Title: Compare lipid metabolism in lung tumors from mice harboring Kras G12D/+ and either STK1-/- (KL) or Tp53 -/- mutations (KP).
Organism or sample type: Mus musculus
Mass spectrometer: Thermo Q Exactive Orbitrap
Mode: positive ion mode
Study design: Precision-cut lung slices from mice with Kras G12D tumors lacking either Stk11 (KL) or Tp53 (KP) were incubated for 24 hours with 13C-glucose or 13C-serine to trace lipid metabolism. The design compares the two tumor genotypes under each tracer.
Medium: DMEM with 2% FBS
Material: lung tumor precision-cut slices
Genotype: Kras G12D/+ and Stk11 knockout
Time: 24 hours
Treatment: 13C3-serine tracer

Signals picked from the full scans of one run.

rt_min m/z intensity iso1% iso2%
13.52 824.652 1.0e7 55 21
13.53 816.647 2.1e7 49 14
13.54 725.397 5.4e7 31 5
13.56 620.598 2.5e7 43 11
13.56 974.750 2.4e7 62 29
13.56 602.587 2.1e7 41 10
13.57 853.796 9.6e7 53 17
13.57 839.700 7.8e7 53 18
13.57 903.812 1.1e7 - -
13.58 850.786 7.9e7 57 23
13.60 949.796 2.7e7 - -
13.60 647.501 1.1e7 44 -
13.61 642.546 1.8e8 46 4
13.61 625.519 4.6e7 42 -
13.63 789.685 1.3e8 60 48
13.64 612.556 2.7e8 41 10
13.64 668.595 2.2e7 51 16
13.64 950.799 1.8e7 - -
13.64 617.511 1.8e7 41 8
13.64 595.530 1.7e7 42 9
13.65 577.519 3.0e8 41 9
13.65 646.613 2.8e8 49 14
13.66 628.603 2.1e8 47 15
13.66 842.663 2.2e7 50 14
13.66 663.575 1.5e7 - -
13.68 535.509 2.1e7 38 7
13.68 570.546 1.9e7 36 9
13.69 815.700 4.1e8 59 37
13.69 801.685 2.0e8 53 17
13.69 553.519 2.0e7 - -
13.72 686.572 7.5e7 45 11
13.73 618.546 1.9e8 46 8
13.73 601.519 9.3e7 43 -
13.73 837.682 1.0e7 - -
13.75 609.524 2.0e7 42 11
13.75 644.561 5.9e8 47 11
13.75 627.535 1.7e8 45 10
13.75 649.516 5.9e7 43 9
13.75 623.501 1.1e7 - -
13.76 655.603 1.7e7 45 12
13.76 828.704 1.4e7 32 -
13.79 827.700 2.6e7 - -
13.79 666.639 1.8e7 48 13
13.79 850.632 1.1e7 55 23
13.81 946.786 2.3e7 66 -
13.81 594.546 2.0e7 38 6
13.83 875.780 8.1e7 55 17
13.83 872.771 6.6e7 61 22
13.83 892.679 1.8e7 57 17
13.84 662.572 1.5e8 45 11
13.84 645.546 3.0e7 39 10
13.84 667.527 1.4e7 48 11
13.84 634.613 9.7e6 - -
13.86 924.802 1.4e7 - -
13.87 620.562 2.0e8 45 10
13.87 927.812 2.3e7 - -
13.87 585.524 1.5e7 47 9
13.88 603.535 1.5e8 44 9
13.88 625.517 3.3e7 41 -
13.88 868.680 1.8e7 57 16
13.89 670.577 1.2e7 - -
13.90 638.572 9.7e7 44 10
13.90 928.815 1.2e7 - -
13.90 643.527 1.0e7 42 -
13.90 565.519 9.7e6 40 8
13.91 799.749 1.6e7 49 18
13.92 652.551 2.1e7 46 14
13.94 579.535 2.4e7 40 8
13.95 561.524 2.1e7 39 7
13.95 596.562 5.0e7 43 8
13.96 648.629 8.4e7 65 62
13.96 878.817 4.8e7 - -
13.98 688.587 1.8e7 48 12
13.98 593.598 1.2e7 42 9
13.98 834.679 1.1e7 61 35
14.01 812.698 8.8e7 59 39
14.01 925.797 2.8e7 - -
14.01 794.687 2.5e7 59 38
14.01 651.532 1.6e7 49 9
14.02 646.577 1.4e8 46 10
14.02 629.550 5.1e7 47 11
14.02 803.701 2.3e7 58 28
14.02 773.653 1.6e7 52 15
14.03 631.603 1.6e7 39 9
14.07 837.681 3.7e7 - -
14.08 815.701 1.8e9 54 20
14.09 1630.393 5.5e7 112 70
14.10 819.712 1.5e7 17 -
14.13 838.685 2.1e7 - -
14.16 841.715 4.8e7 55 20
14.17 622.613 1.2e8 49 23
14.17 604.603 1.1e8 48 21
14.19 926.799 1.5e7 - -
14.19 664.587 8.9e6 47 -
14.20 922.786 1.9e7 67 -
14.22 538.528 2.7e7 - -
14.23 655.672 3.2e7 44 9
14.23 637.662 2.3e7 45 10
14.23 666.618 1.8e7 47 -
14.23 553.519 1.2e7 42 -
14.24 570.546 1.7e7 39 6
14.26 648.629 4.6e8 50 16
14.26 630.619 3.7e8 47 16
14.26 1318.234 1.3e7 106 64
14.27 670.611 3.4e7 49 15
14.27 1296.252 1.6e7 107 63
14.31 814.714 1.6e7 - -
14.32 614.572 1.0e8 41 9
14.33 619.527 1.3e7 37 7
14.34 579.535 1.6e8 41 7
14.36 628.551 4.1e7 49 -
14.37 572.562 1.9e8 40 8
14.37 753.428 5.1e7 35 2
14.38 537.524 3.2e8 38 7
14.38 1132.045 1.1e7 78 30
14.39 555.535 2.3e8 39 8
14.39 577.517 4.5e7 37 -
14.42 646.577 2.0e7 45 -
14.42 631.567 1.3e7 45 12
14.42 596.561 1.1e7 41 5
14.43 844.679 1.6e7 53 17
14.47 817.716 2.0e8 68 64
14.47 918.695 1.1e7 57 -
14.47 670.577 1.1e7 48 -
14.47 839.698 9.7e6 67 -
14.48 656.634 1.2e7 52 21
14.50 626.636 1.1e8 38 8
14.50 624.629 8.1e7 - -
14.50 625.633 7.1e7 - -
14.50 674.645 1.8e7 53 18
14.50 640.588 5.6e7 44 9
14.50 605.550 5.1e7 44 8
14.51 690.603 1.4e7 43 10
14.53 632.634 2.1e7 47 -
14.53 852.648 1.7e7 - -
14.54 668.655 2.3e7 49 15
14.55 654.566 3.4e7 47 12
14.56 648.593 4.4e7 42 11
14.56 598.577 4.0e7 42 10
14.56 581.551 3.4e7 38 8
14.56 563.540 3.2e7 41 8
14.56 631.566 1.8e7 48 11
14.56 853.651 9.0e6 - -
14.59 650.645 1.4e8 - -
14.59 652.651 1.0e8 38 7
14.59 651.648 9.7e7 - -
14.59 829.716 3.5e7 60 21
14.59 728.583 3.4e7 49 12
14.63 636.629 5.9e7 47 15
14.63 618.619 4.8e7 46 16
14.63 646.577 1.4e7 47 -
14.64 672.593 2.6e7 45 11
14.64 894.695 2.2e7 58 -
14.64 856.775 1.2e7 62 -
14.71 870.695 1.6e7 53 -
14.71 875.781 1.2e7 - -
14.71 920.710 9.3e6 56 21
14.72 825.765 2.3e8 53 17
14.72 822.755 1.0e8 58 24
14.72 876.802 9.6e7 61 1
14.72 835.798 3.4e7 60 99
14.72 833.791 2.5e7 77 -
14.72 839.811 2.3e7 45 51
14.72 831.785 1.6e7 73 -
14.75 704.582 1.8e7 48 13
14.78 648.593 9.8e6 42 -
14.82 903.811 2.6e7 - -
14.83 925.796 1.6e7 - -
14.84 680.582 4.5e7 47 11
14.84 904.814 1.3e7 - -
14.85 905.738 1.2e7 30 -
14.88 896.771 1.6e8 64 29
14.88 901.786 6.2e7 24 7
14.88 922.786 1.2e7 63 -
14.89 899.781 3.7e8 - -
14.89 910.816 1.5e7 - -
14.92 908.810 1.4e7 - -
14.94 900.785 2.3e8 - -
14.94 911.820 2.3e7 54 71
14.94 909.813 2.2e7 - -
14.95 904.735 1.9e7 - -
14.95 907.807 1.6e7 - -
14.98 639.648 1.2e7 - -
14.98 638.645 1.6e7 - -
14.98 640.651 1.3e7 41 6
15.08 843.732 5.7e7 57 20
15.10 672.626 2.8e7 51 26
15.11 650.645 5.9e8 53 27
15.11 632.635 4.8e8 52 27
15.11 1300.283 3.0e7 101 85
15.12 1322.265 1.9e7 108 83
15.21 676.660 2.1e7 53 25
15.21 658.650 1.4e7 50 21
15.21 830.664 1.4e7 53 20
15.21 583.566 1.3e7 43 8
15.21 846.695 1.2e7 50 16
15.21 565.556 1.1e7 38 9
15.25 901.796 1.8e7 49 -
15.25 634.650 2.5e7 48 -
15.31 879.812 6.9e7 56 22
15.31 876.802 6.1e7 66 27
15.31 883.794 1.4e7 - -
15.33 882.791 2.3e7 - -
15.33 607.566 1.6e7 42 9
15.33 642.603 1.2e7 38 10
15.39 656.582 5.7e7 44 9
15.39 781.460 4.0e7 38 7
15.39 872.712 1.8e7 52 17
15.41 565.555 3.7e7 41 8
15.41 583.566 3.1e7 41 8
15.41 600.593 3.1e7 44 9
15.47 676.624 1.1e7 48 13
15.51 654.667 3.7e8 41 9
15.51 652.661 2.4e8 - -
15.51 653.664 2.2e8 - -
15.51 676.648 1.0e7 37 10
15.59 680.682 8.8e6 41 11
15.62 682.598 2.4e7 46 10
15.62 880.735 1.6e7 61 19
15.62 975.811 1.5e7 63 49
15.63 875.780 3.4e8 55 17
15.66 872.771 2.3e8 61 25
15.66 664.660 1.8e7 52 20
15.66 646.650 1.3e7 49 17
15.67 925.796 9.8e7 57 20
15.67 878.789 1.3e7 34 37
15.67 885.813 1.2e7 70 79
15.67 884.809 1.2e7 - -
15.68 877.726 1.1e7 61 -
15.73 922.786 7.2e7 65 25
15.82 929.831 1.6e7 - -
15.85 708.614 1.5e7 50 12
15.86 928.832 1.7e7 - -
15.93 902.817 4.8e7 65 -
15.94 855.763 1.6e7 29 -
15.97 854.760 2.5e7 - -
15.99 866.830 1.3e7 - -
15.99 855.793 8.8e6 - -
16.02 851.781 4.2e8 56 18
16.02 848.771 2.1e8 57 24
16.02 861.813 3.8e7 62 103
16.02 865.826 2.8e7 - -
16.02 859.807 2.4e7 85 -
16.02 857.800 1.4e7 - -
16.02 858.804 1.2e7 - -
16.03 856.735 2.0e7 46 16
16.03 867.833 1.3e7 - -
16.04 926.818 1.5e7 73 -
16.14 928.776 1.4e7 - -
16.14 744.593 1.2e7 57 14
16.14 727.566 1.1e7 52 14
16.17 929.779 9.0e6 38 -
16.27 678.676 3.3e7 56 30
16.27 660.665 2.5e7 52 27
16.31 636.665 3.5e7 47 10
16.34 905.829 2.6e7 - -
16.34 904.831 2.3e7 - -
16.34 952.814 1.9e7 53 21
16.37 951.811 3.2e7 - -
16.37 906.751 1.3e7 - -
16.38 903.803 3.3e7 26 -
16.38 906.830 1.1e7 - -
16.41 901.796 2.0e8 67 -
16.41 898.787 1.3e8 65 26
16.41 858.791 1.1e7 60 -
16.41 584.561 2.2e7 38 8
16.50 972.801 2.5e7 70 25
16.50 975.812 1.6e7 57 -
16.50 908.806 9.4e6 53 -
16.50 903.742 9.2e6 - -
16.51 684.614 1.5e7 46 11
16.64 809.491 2.7e7 39 7
16.65 954.791 9.0e6 63 -
16.66 902.817 1.4e7 - -
16.76 880.775 2.5e7 61 21
16.76 682.698 1.6e7 37 -
16.79 710.629 1.0e7 - -
16.82 929.818 1.1e7 45 13
16.88 877.796 1.8e8 57 20
16.88 874.787 1.6e8 61 23
16.88 879.742 1.1e7 55 -
16.94 882.751 1.2e7 - -
16.95 839.780 9.1e6 - -
16.99 718.650 2.0e7 - -
17.02 719.653 1.2e7 - -
17.02 905.779 1.0e7 - -
17.04 904.775 1.5e7 - -
17.11 736.645 1.2e7 49 13
17.23 927.812 3.3e7 56 -
17.23 924.802 2.8e7 - -
17.30 925.805 1.8e7 - -
17.42 948.801 4.2e7 - -
17.44 949.805 2.9e7 38 -
17.44 930.847 1.6e7 - -
17.47 931.851 1.0e7 32 8
17.58 856.776 9.4e6 - -
17.62 930.792 2.3e7 68 -
17.63 668.634 1.1e7 52 -
17.63 900.802 9.9e6 90 -
17.63 903.813 9.5e6 - -
